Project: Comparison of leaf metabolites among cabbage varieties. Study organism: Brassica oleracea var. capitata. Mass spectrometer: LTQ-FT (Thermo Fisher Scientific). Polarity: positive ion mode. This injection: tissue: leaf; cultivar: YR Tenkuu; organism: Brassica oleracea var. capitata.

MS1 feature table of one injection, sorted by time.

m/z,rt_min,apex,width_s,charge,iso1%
540.604,23.61,7.6e3,16,-,-
1118.792,23.61,6.3e3,18,-,-
236.182,23.65,2.1e4,45,-,-
810.954,23.65,1.4e4,18,-,-
199.029,23.65,1.4e4,82,-,-
142.097,23.65,1.2e4,46,-,-
309.997,23.72,1.2e4,56,-,-
1104.702,23.72,1.0e4,28,-,-
143.118,23.72,8.7e3,52,-,-
382.029,23.75,2.2e4,24,-,-
811.877,23.75,9.5e3,35,-,-
239.212,23.80,7.5e3,24,-,-
609.240,23.80,5.9e3,19,-,-
381.035,23.83,2.9e4,53,-,-
195.087,23.83,1.0e4,99,-,-
610.273,23.87,2.2e4,45,-,-
611.263,23.87,7.8e3,75,-,-
380.037,23.90,1.6e4,10,-,-
308.000,23.90,1.5e4,15,-,-
1119.802,23.90,4.3e3,11,-,-
198.185,23.93,1.3e4,42,-,-
1119.650,23.93,1.2e4,48,-,-
1146.753,23.97,2.4e4,127,-,-
541.281,24.05,2.1e4,41,-,-
772.251,24.05,8.8e3,11,-,-
610.295,24.09,1.2e4,20,-,-
308.000,24.12,1.2e4,24,-,-
324.207,24.15,9.1e3,81,-,-
267.236,24.15,6.0e3,35,-,-
249.206,24.19,1.4e4,17,-,-
241.074,24.19,6.5e3,22,-,-
382.029,24.24,1.9e4,13,-,-
834.406,24.24,9.3e3,38,-,-
377.046,24.24,9.1e3,42,-,-
235.173,24.24,7.8e3,166,-,-
810.452,24.37,1.1e4,42,-,-
1102.621,24.37,8.4e3,87,-,-
382.029,24.41,2.1e4,42,-,-
1123.598,24.46,1.0e4,51,-,-
378.018,24.46,6.7e3,31,-,-
